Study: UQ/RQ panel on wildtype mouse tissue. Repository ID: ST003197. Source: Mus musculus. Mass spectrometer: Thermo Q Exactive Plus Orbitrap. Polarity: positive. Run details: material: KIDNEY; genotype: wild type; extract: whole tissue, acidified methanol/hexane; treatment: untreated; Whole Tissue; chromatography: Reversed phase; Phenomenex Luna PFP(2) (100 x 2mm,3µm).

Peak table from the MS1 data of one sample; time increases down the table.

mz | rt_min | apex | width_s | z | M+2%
685.413 | 6.07 | 5.3e4 | 14 | - | -
910.699 | 6.07 | 4.6e4 | 12 | - | -
794.637 | 6.07 | 3.4e4 | 5 | 1 | -
946.713 | 6.07 | 3.1e4 | 11 | - | -
881.645 | 6.07 | 2.9e4 | 7 | - | -
887.697 | 6.07 | 2.6e4 | 8 | - | -
631.547 | 6.07 | 2.5e4 | 22 | - | -
791.547 | 6.07 | 2.5e4 | 51 | - | -
751.529 | 6.07 | 1.9e4 | 21 | - | -
915.716 | 6.08 | 6.8e4 | 14 | - | -
914.732 | 6.08 | 6.0e4 | 10 | - | -
951.828 | 6.08 | 4.6e4 | 16 | - | -
883.681 | 6.08 | 4.5e4 | 13 | - | -
938.728 | 6.08 | 3.9e4 | 17 | - | -
985.695 | 6.08 | 3.4e4 | 18 | 1 | 69
669.424 | 6.08 | 2.6e4 | 11 | - | -
835.575 | 6.08 | 2.1e4 | 29 | - | -
788.517 | 6.08 | 2.1e4 | 17 | - | -
605.421 | 6.08 | 2.0e4 | 6 | - | -
665.586 | 6.08 | 1.9e4 | 12 | - | -
705.510 | 6.08 | 1.8e4 | 10 | - | -
919.844 | 6.09 | 4.0e4 | 6 | - | -
773.548 | 6.09 | 2.4e4 | 46 | - | -
947.848 | 6.09 | 2.2e4 | 8 | - | -
960.668 | 6.09 | 1.9e4 | 5 | - | -
893.820 | 6.10 | 6.6e4 | 3 | - | -
979.772 | 6.10 | 4.0e4 | 8 | - | -
974.832 | 6.11 | 3.1e4 | 9 | 1 | -
908.687 | 6.12 | 3.1e4 | 3 | - | -
995.743 | 6.12 | 2.8e4 | 7 | 1 | -
684.503 | 6.13 | 2.6e4 | 7 | - | -
936.717 | 6.13 | 2.5e4 | 5 | - | -
980.782 | 6.13 | 2.4e4 | 14 | - | -
638.580 | 6.14 | 2.2e4 | 6 | - | -
666.607 | 6.15 | 4.7e4 | 17 | - | -
710.518 | 6.15 | 3.7e4 | 15 | - | -
837.708 | 6.15 | 3.6e4 | 8 | 1 | -
840.688 | 6.15 | 2.3e4 | 7 | - | -
686.419 | 6.15 | 2.1e4 | 28 | - | -
915.720 | 6.16 | 4.6e4 | 12 | - | -
832.750 | 6.16 | 4.2e4 | 7 | 1 | 26
611.595 | 6.16 | 3.8e4 | 11 | - | -
642.610 | 6.17 | 1.8e4 | 9 | - | -
853.671 | 6.18 | 4.5e4 | 7 | - | -
910.726 | 6.18 | 3.5e4 | 6 | - | -
885.675 | 6.18 | 3.3e4 | 6 | - | -
854.690 | 6.18 | 2.8e4 | 6 | - | -
882.697 | 6.18 | 2.6e4 | 4 | - | -
626.583 | 6.18 | 2.3e4 | 21 | - | -
604.609 | 6.18 | 1.9e4 | 3 | - | -
811.683 | 6.18 | 1.9e4 | 4 | - | -
935.708 | 6.19 | 4.1e4 | 5 | - | -
908.678 | 6.19 | 2.2e4 | 5 | - | -
827.650 | 6.20 | 2.9e4 | 7 | - | -
947.698 | 6.21 | 1.9e4 | 3 | - | -
976.839 | 6.22 | 2.1e4 | 14 | - | -
937.743 | 6.23 | 3.8e4 | 4 | 1 | -
685.416 | 6.23 | 3.7e4 | 4 | - | -
694.634 | 6.23 | 2.9e4 | 14 | - | -
913.737 | 6.24 | 5.6e4 | 4 | 1 | -
946.705 | 6.24 | 5.0e4 | 4 | - | -
611.583 | 6.24 | 4.8e4 | 9 | - | -
911.721 | 6.24 | 4.4e4 | 4 | - | -
636.592 | 6.24 | 3.5e4 | 18 | - | -
702.536 | 6.24 | 2.6e4 | 49 | - | -
667.612 | 6.24 | 2.0e4 | 14 | - | -
654.610 | 6.25 | 3.9e4 | 15 | - | -
942.742 | 6.26 | 2.2e4 | 3 | - | -
633.640 | 6.26 | 2.1e4 | 58 | - | -
608.601 | 6.26 | 1.9e4 | 9 | - | -
908.668 | 6.26 | 1.9e4 | 4 | - | -
957.735 | 6.26 | 1.8e4 | 17 | - | -
885.690 | 6.27 | 2.8e4 | 4 | - | -
947.723 | 6.28 | 2.2e4 | 6 | - | -
961.695 | 6.29 | 4.0e4 | 21 | 1 | 69
881.772 | 6.32 | 5.5e4 | 4 | 1 | -
730.565 | 6.33 | 2.4e4 | 127 | - | -
661.504 | 6.33 | 2.1e4 | 36 | 1 | -
645.502 | 6.33 | 2.1e4 | 31 | - | -
672.529 | 6.34 | 3.8e4 | 292 | 1 | -
658.512 | 6.34 | 2.8e4 | 208 | - | -
810.562 | 6.34 | 2.5e4 | 39 | - | -
855.755 | 6.36 | 5.0e4 | 11 | 1 | -
753.514 | 6.36 | 1.9e4 | 22 | - | -
600.491 | 6.37 | 3.8e4 | 7 | - | -
621.441 | 6.37 | 3.8e4 | 131 | - | -
902.829 | 6.37 | 3.2e4 | 9 | - | -
876.806 | 6.37 | 2.9e4 | 10 | - | -
892.690 | 6.37 | 1.9e4 | 6 | - | -
854.738 | 6.38 | 3.0e4 | 13 | - | -
604.616 | 6.38 | 2.9e4 | 33 | - | -
605.419 | 6.38 | 2.1e4 | 19 | - | -
629.503 | 6.38 | 2.0e4 | 44 | - | -
938.723 | 6.39 | 2.5e4 | 7 | - | -
650.436 | 6.40 | 2.3e4 | 14 | - | -
767.530 | 6.41 | 2.2e4 | 43 | - | -
689.526 | 6.41 | 1.8e4 | 25 | - | -
686.544 | 6.42 | 2.6e4 | 136 | - | -
794.731 | 6.43 | 4.6e4 | 7 | 1 | -
788.627 | 6.43 | 2.1e4 | 3 | - | -
886.701 | 6.43 | 1.9e4 | 13 | - | -
843.680 | 6.44 | 5.5e4 | 10 | 1 | -
799.690 | 6.44 | 4.6e4 | 7 | 1 | -
685.393 | 6.44 | 4.3e4 | 11 | - | -
912.715 | 6.44 | 4.1e4 | 14 | - | -
774.576 | 6.44 | 2.1e4 | 54 | - | -
786.614 | 6.44 | 2.0e4 | 9 | - | -
611.583 | 6.45 | 4.1e4 | 6 | - | -
815.664 | 6.46 | 4.9e4 | 7 | 1 | -
936.688 | 6.46 | 4.2e4 | 18 | - | -
871.730 | 6.46 | 3.4e4 | 18 | - | -
810.575 | 6.46 | 2.4e4 | 7 | 1 | -
796.526 | 6.46 | 1.9e4 | 4 | - | -
937.707 | 6.47 | 4.6e4 | 15 | 1 | -
943.737 | 6.47 | 4.5e4 | 4 | - | -
910.692 | 6.47 | 4.5e4 | 30 | - | -
883.666 | 6.47 | 3.9e4 | 7 | - | -
913.719 | 6.47 | 3.9e4 | 11 | - | -
933.691 | 6.47 | 3.8e4 | 13 | - | -
885.694 | 6.47 | 3.7e4 | 26 | - | -
915.696 | 6.47 | 3.5e4 | 4 | - | -
764.526 | 6.47 | 3.2e4 | 26 | - | -
723.509 | 6.47 | 2.8e4 | 46 | - | -
793.591 | 6.47 | 2.6e4 | 73 | - | -
969.727 | 6.47 | 2.3e4 | 7 | - | -
866.684 | 6.47 | 2.0e4 | 2 | - | -
608.603 | 6.47 | 1.8e4 | 17 | - | -
928.833 | 6.50 | 2.2e4 | 3 | - | -
941.741 | 6.51 | 3.4e4 | 9 | - | -
944.728 | 6.51 | 2.8e4 | 8 | - | -
750.522 | 6.51 | 2.4e4 | 60 | 1 | -
918.707 | 6.52 | 4.4e4 | 3 | - | -
701.412 | 6.52 | 3.5e4 | 9 | - | -
948.727 | 6.52 | 2.4e4 | 9 | - | -
773.547 | 6.52 | 2.2e4 | 19 | - | -
835.586 | 6.52 | 2.1e4 | 29 | - | -
932.750 | 6.52 | 1.8e4 | 3 | - | -
880.624 | 6.53 | 5.0e4 | 15 | - | -
685.408 | 6.53 | 4.3e4 | 9 | - | -
916.696 | 6.53 | 1.8e4 | 9 | - | -
681.487 | 6.55 | 4.0e4 | 23 | - | -
764.519 | 6.55 | 3.0e4 | 10 | - | -
738.509 | 6.55 | 2.8e4 | 22 | - | -
987.713 | 6.55 | 2.6e4 | 10 | 1 | 62
698.660 | 6.55 | 2.1e4 | 10 | - | -
879.618 | 6.56 | 6.9e4 | 6 | - | -
927.822 | 6.56 | 3.9e4 | 10 | - | -
943.711 | 6.56 | 3.5e4 | 14 | - | -
936.707 | 6.56 | 3.1e4 | 15 | - | -
941.716 | 6.56 | 2.7e4 | 8 | 1 | -
857.666 | 6.56 | 1.8e4 | 10 | 1 | -
701.403 | 6.57 | 3.4e4 | 15 | - | -
624.600 | 6.57 | 2.2e4 | 27 | 1 | -
774.574 | 6.57 | 1.8e4 | 14 | - | -
948.709 | 6.58 | 1.8e4 | 4 | - | -
939.733 | 6.59 | 3.2e4 | 9 | - | -
933.717 | 6.62 | 5.8e4 | 5 | 1 | -
669.425 | 6.62 | 2.1e4 | 17 | - | -
786.605 | 6.62 | 1.9e4 | 11 | - | -
658.509 | 6.63 | 2.7e4 | 15 | - | -
889.824 | 6.63 | 2.1e4 | 7 | - | -
949.692 | 6.64 | 3.0e4 | 9 | - | -
616.590 | 6.64 | 2.5e4 | 22 | - | -
841.694 | 6.66 | 3.3e4 | 7 | 1 | -
829.675 | 6.66 | 2.1e4 | 6 | - | -
615.587 | 6.67 | 4.7e4 | 22 | - | -
664.624 | 6.67 | 4.5e4 | 22 | 1 | -
950.835 | 6.68 | 4.6e4 | 11 | - | -
682.637 | 6.68 | 3.9e4 | 28 | 1 | -
851.726 | 6.68 | 2.2e4 | 4 | - | -
727.463 | 6.69 | 1.8e4 | 40 | - | -
670.627 | 6.70 | 2.9e4 | 22 | - | -
981.801 | 6.70 | 2.3e4 | 14 | - | -
710.506 | 6.70 | 1.9e4 | 4 | - | -
842.689 | 6.70 | 1.8e4 | 7 | - | -
969.722 | 6.70 | 1.8e4 | 6 | - | -
917.708 | 6.71 | 6.3e4 | 9 | - | -
933.695 | 6.71 | 4.2e4 | 2 | 1 | -
883.673 | 6.71 | 4.1e4 | 5 | - | -
912.712 | 6.71 | 3.8e4 | 14 | - | -
694.636 | 6.71 | 3.0e4 | 12 | - | -
913.698 | 6.71 | 3.0e4 | 5 | - | -
652.630 | 6.71 | 2.3e4 | 22 | - | -
686.424 | 6.71 | 2.1e4 | 4 | - | -
889.666 | 6.71 | 1.8e4 | 28 | - | -
973.749 | 6.72 | 3.3e4 | 9 | 1 | 32
618.628 | 6.72 | 2.3e4 | 44 | - | -
631.553 | 6.72 | 2.1e4 | 10 | - | -
616.466 | 6.74 | 3.2e4 | 239 | - | -
957.770 | 6.74 | 2.6e4 | 3 | - | -
963.714 | 6.76 | 5.0e4 | 10 | 1 | -
892.689 | 6.76 | 2.6e4 | 6 | - | -
940.736 | 6.76 | 2.1e4 | 2 | - | -
685.390 | 6.77 | 3.3e4 | 11 | - | -
810.558 | 6.77 | 2.8e4 | 41 | 1 | -
933.686 | 6.77 | 2.7e4 | 4 | - | -
677.477 | 6.78 | 2.1e4 | 14 | - | -
615.624 | 6.78 | 2.1e4 | 6 | - | -
767.531 | 6.78 | 1.9e4 | 14 | - | -
899.748 | 6.79 | 4.1e4 | 4 | - | -
930.867 | 6.81 | 2.5e4 | 10 | - | -
904.839 | 6.82 | 3.0e4 | 7 | - | -
857.776 | 6.83 | 2.4e4 | 9 | 1 | -
788.614 | 6.84 | 1.8e4 | 14 | - | -
669.424 | 6.87 | 2.0e4 | 20 | - | -
776.581 | 6.87 | 1.9e4 | 4 | - | -
685.406 | 6.88 | 3.2e4 | 7 | - | -
625.401 | 6.88 | 2.7e4 | 25 | - | -
729.409 | 6.90 | 2.5e4 | 22 | - | -
878.798 | 6.90 | 1.9e4 | 7 | - | -
661.496 | 6.90 | 1.9e4 | 18 | - | -
723.509 | 6.91 | 2.5e4 | 86 | - | -
744.580 | 6.92 | 1.9e4 | 41 | - | -
914.731 | 6.94 | 2.4e4 | 7 | - | -
835.573 | 6.95 | 1.9e4 | 15 | - | -
872.709 | 6.96 | 5.8e4 | 12 | - | -
938.711 | 6.96 | 4.5e4 | 22 | 1 | -
940.725 | 6.96 | 2.1e4 | 18 | - | -
604.609 | 6.96 | 1.9e4 | 29 | - | -
912.703 | 6.97 | 4.7e4 | 10 | - | -
883.663 | 6.97 | 3.4e4 | 5 | - | -
868.698 | 6.97 | 3.3e4 | 5 | - | -
918.692 | 6.97 | 3.0e4 | 6 | - | -
933.678 | 6.97 | 3.0e4 | 15 | 1 | -
941.707 | 6.97 | 2.5e4 | 18 | 1 | -
945.725 | 6.97 | 2.2e4 | 7 | - | -
949.749 | 6.97 | 2.1e4 | 7 | - | -
887.706 | 6.97 | 2.0e4 | 16 | - | -
748.550 | 6.97 | 2.0e4 | 21 | - | -
861.581 | 6.97 | 2.0e4 | 4 | - | -
772.523 | 6.98 | 2.1e4 | 10 | - | -
915.690 | 6.99 | 2.5e4 | 9 | - | -
941.695 | 6.99 | 2.1e4 | 8 | 1 | -
936.714 | 7.00 | 2.6e4 | 10 | - | -
649.445 | 7.01 | 1.9e4 | 14 | - | -
767.540 | 7.02 | 1.8e4 | 7 | - | -
903.736 | 7.03 | 1.8e4 | 7 | - | -
957.793 | 7.04 | 3.8e4 | 12 | 1 | -
925.724 | 7.04 | 2.4e4 | 6 | - | -
973.760 | 7.06 | 2.9e4 | 12 | 1 | 56
640.596 | 7.06 | 2.2e4 | 30 | - | -
952.830 | 7.06 | 1.9e4 | 12 | 1 | -
788.622 | 7.06 | 1.9e4 | 17 | - | -
885.693 | 7.07 | 4.1e4 | 14 | - | -
892.685 | 7.07 | 3.0e4 | 46 | - | -
899.777 | 7.07 | 1.9e4 | 5 | - | -
753.508 | 7.07 | 1.8e4 | 6 | - | -
965.713 | 7.10 | 1.9e4 | 10 | - | -
656.531 | 7.10 | 1.9e4 | 7 | - | -
737.550 | 7.13 | 4.4e4 | 119 | - | -
914.836 | 7.13 | 4.2e4 | 8 | - | -
772.512 | 7.13 | 2.5e4 | 14 | - | -
686.439 | 7.13 | 2.1e4 | 5 | - | -
916.854 | 7.14 | 2.4e4 | 7 | - | -
915.822 | 7.14 | 2.4e4 | 7 | - | -
710.514 | 7.15 | 2.3e4 | 54 | - | -
872.769 | 7.15 | 2.3e4 | 15 | 1 | -
764.526 | 7.15 | 2.0e4 | 5 | - | -
615.586 | 7.16 | 5.8e4 | 27 | - | -
951.709 | 7.16 | 3.3e4 | 9 | - | -
701.406 | 7.16 | 3.1e4 | 28 | - | -
949.751 | 7.16 | 2.6e4 | 9 | - | -
952.697 | 7.16 | 2.3e4 | 6 | - | -
953.705 | 7.16 | 2.3e4 | 9 | - | -
908.678 | 7.16 | 2.2e4 | 14 | - | -
915.689 | 7.16 | 1.9e4 | 7 | - | -
978.719 | 7.16 | 1.8e4 | 5 | - | -
903.746 | 7.16 | 1.8e4 | 7 | - | -
732.551 | 7.17 | 2.2e4 | 3 | - | -
925.702 | 7.19 | 3.5e4 | 7 | - | -
877.723 | 7.19 | 2.2e4 | 14 | 1 | -
750.521 | 7.20 | 2.4e4 | 28 | 1 | -
952.713 | 7.20 | 2.2e4 | 3 | - | -
836.770 | 7.23 | 3.2e4 | 7 | 1 | -
841.733 | 7.24 | 6.5e4 | 7 | 1 | -
857.700 | 7.25 | 6.1e4 | 6 | 1 | -
685.432 | 7.25 | 4.7e4 | 12 | 1 | 19
843.716 | 7.25 | 2.6e4 | 7 | 1 | -
926.705 | 7.25 | 2.4e4 | 5 | - | -
945.728 | 7.25 | 2.2e4 | 14 | - | -
677.480 | 7.25 | 2.2e4 | 5 | - | -
610.607 | 7.26 | 4.3e4 | 33 | - | -
865.666 | 7.26 | 2.3e4 | 28 | 1 | -
764.521 | 7.26 | 2.0e4 | 6 | - | -
835.571 | 7.26 | 1.9e4 | 7 | - | -
839.642 | 7.26 | 1.8e4 | 6 | - | -
772.513 | 7.28 | 2.3e4 | 12 | - | -
936.714 | 7.29 | 2.4e4 | 10 | - | -
764.532 | 7.29 | 2.2e4 | 13 | - | -
626.665 | 7.30 | 4.2e4 | 11 | 1 | -
729.421 | 7.30 | 1.8e4 | 9 | - | -
727.464 | 7.31 | 2.0e4 | 43 | - | -
811.574 | 7.31 | 1.9e4 | 29 | - | -
992.747 | 7.33 | 2.8e4 | 10 | - | -
915.690 | 7.33 | 2.3e4 | 4 | - | -
645.508 | 7.33 | 1.9e4 | 23 | - | -
991.738 | 7.33 | 1.8e4 | 5 | - | -
677.472 | 7.34 | 2.7e4 | 20 | - | -
640.596 | 7.35 | 1.8e4 | 3 | - | -
965.727 | 7.36 | 4.7e4 | 17 | 1 | 68
975.765 | 7.36 | 2.6e4 | 15 | 1 | -
952.760 | 7.36 | 2.2e4 | 9 | - | -
661.504 | 7.37 | 1.9e4 | 26 | 1 | -
600.471 | 7.38 | 3.4e4 | 195 | - | -
661.494 | 7.38 | 1.9e4 | 4 | 1 | -
642.513 | 7.39 | 3.1e4 | 131 | 1 | -
791.546 | 7.41 | 2.0e4 | 5 | - | -
835.576 | 7.41 | 1.9e4 | 13 | - | -
958.890 | 7.41 | 1.8e4 | 9 | - | -
601.516 | 7.42 | 2.5e4 | 15 | 1 | -
767.528 | 7.42 | 2.1e4 | 41 | - | -
685.393 | 7.43 | 3.2e4 | 4 | - | -
788.616 | 7.43 | 2.1e4 | 34 | - | -
669.420 | 7.44 | 2.7e4 | 30 | - | -
652.448 | 7.44 | 2.0e4 | 17 | - | -
810.556 | 7.46 | 2.1e4 | 9 | - | -
701.401 | 7.47 | 2.2e4 | 11 | - | -
651.453 | 7.47 | 2.1e4 | 25 | - | -
879.829 | 7.48 | 3.8e4 | 9 | - | -
939.722 | 7.52 | 5.2e4 | 30 | - | -
729.412 | 7.52 | 2.0e4 | 17 | - | -
819.592 | 7.52 | 1.9e4 | 82 | - | -
941.709 | 7.55 | 4.5e4 | 41 | - | -
940.722 | 7.55 | 4.2e4 | 26 | - | -
852.803 | 7.55 | 4.2e4 | 12 | - | -
874.741 | 7.55 | 3.0e4 | 6 | - | -
701.410 | 7.55 | 2.5e4 | 4 | - | -
689.531 | 7.56 | 1.9e4 | 6 | - | -
610.610 | 7.57 | 3.7e4 | 5 | - | -
915.692 | 7.60 | 3.8e4 | 47 | - | -
909.706 | 7.62 | 5.3e4 | 4 | - | -
913.711 | 7.62 | 5.1e4 | 18 | 1 | -
900.755 | 7.62 | 2.8e4 | 4 | - | -
942.719 | 7.62 | 2.5e4 | 11 | - | -
945.726 | 7.62 | 2.2e4 | 12 | - | -
841.679 | 7.62 | 1.9e4 | 20 | 1 | -
776.574 | 7.62 | 1.9e4 | 53 | - | -
889.668 | 7.62 | 1.9e4 | 18 | - | -
901.730 | 7.62 | 1.8e4 | 5 | - | -
751.534 | 7.62 | 1.8e4 | 12 | - | -
886.705 | 7.63 | 2.0e4 | 17 | - | -
677.478 | 7.64 | 2.0e4 | 20 | - | -
931.676 | 7.64 | 1.8e4 | 9 | - | -
927.728 | 7.65 | 2.1e4 | 9 | - | -
880.772 | 7.65 | 1.9e4 | 7 | - | -
730.572 | 7.65 | 1.9e4 | 8 | - | -
870.715 | 7.66 | 4.3e4 | 27 | - | -
843.703 | 7.67 | 1.8e4 | 12 | - | -
944.713 | 7.67 | 1.8e4 | 7 | - | -
661.499 | 7.70 | 1.9e4 | 18 | - | -
874.796 | 7.71 | 2.5e4 | 29 | - | -
835.581 | 7.72 | 2.2e4 | 28 | - | -
900.790 | 7.72 | 1.8e4 | 4 | - | -
638.605 | 7.74 | 4.1e4 | 13 | 1 | -
610.602 | 7.74 | 3.7e4 | 4 | - | -
883.658 | 7.74 | 3.1e4 | 3 | - | -
872.745 | 7.76 | 3.4e4 | 16 | - | -
697.656 | 7.76 | 2.6e4 | 30 | - | -
666.640 | 7.77 | 4.3e4 | 29 | - | -
696.652 | 7.79 | 4.8e4 | 39 | - | -
879.623 | 7.79 | 2.1e4 | 37 | 1 | -
922.755 | 7.80 | 6.8e4 | 9 | - | -
937.736 | 7.80 | 6.4e4 | 27 | - | -
939.727 | 7.80 | 3.9e4 | 21 | - | -
934.688 | 7.80 | 2.2e4 | 14 | - | -
938.753 | 7.81 | 4.8e4 | 8 | - | -
916.851 | 7.81 | 3.5e4 | 11 | 1 | 33
936.712 | 7.81 | 2.7e4 | 36 | - | -
669.625 | 7.82 | 2.9e4 | 104 | - | -
730.573 | 7.82 | 2.0e4 | 6 | - | -
890.825 | 7.83 | 5.2e4 | 12 | 1 | -
912.732 | 7.86 | 6.6e4 | 17 | 1 | 35
881.755 | 7.86 | 3.6e4 | 6 | - | -
701.410 | 7.86 | 2.5e4 | 17 | - | -
953.729 | 7.86 | 2.2e4 | 16 | 1 | 75
841.686 | 7.86 | 1.8e4 | 7 | - | -
640.593 | 7.87 | 3.6e4 | 99 | - | -
864.816 | 7.88 | 1.8e4 | 2 | - | -
853.742 | 7.89 | 1.9e4 | 29 | - | -
666.463 | 7.89 | 1.9e4 | 38 | - | -
925.737 | 7.90 | 3.0e4 | 4 | - | -
855.739 | 7.90 | 1.9e4 | 13 | - | -
909.686 | 7.91 | 6.9e4 | 26 | - | -
885.717 | 7.91 | 6.3e4 | 7 | 1 | -
883.671 | 7.91 | 4.5e4 | 23 | - | -
935.702 | 7.91 | 4.5e4 | 36 | - | -
918.701 | 7.91 | 3.6e4 | 4 | - | -
931.678 | 7.91 | 2.2e4 | 14 | - | -
889.658 | 7.91 | 2.1e4 | 12 | - | -
908.666 | 7.91 | 2.0e4 | 4 | - | -
693.480 | 7.91 | 1.9e4 | 4 | - | -
864.800 | 7.92 | 2.4e4 | 8 | - | -
927.718 | 7.95 | 2.5e4 | 13 | - | -
765.525 | 7.96 | 1.9e4 | 22 | - | -
866.682 | 7.96 | 1.8e4 | 42 | - | -
638.604 | 7.97 | 3.7e4 | 4 | - | -
811.581 | 7.98 | 2.1e4 | 4 | - | -
610.611 | 7.99 | 4.6e4 | 30 | - | -
686.437 | 7.99 | 2.7e4 | 33 | - | -
786.617 | 7.99 | 2.0e4 | 27 | - | -
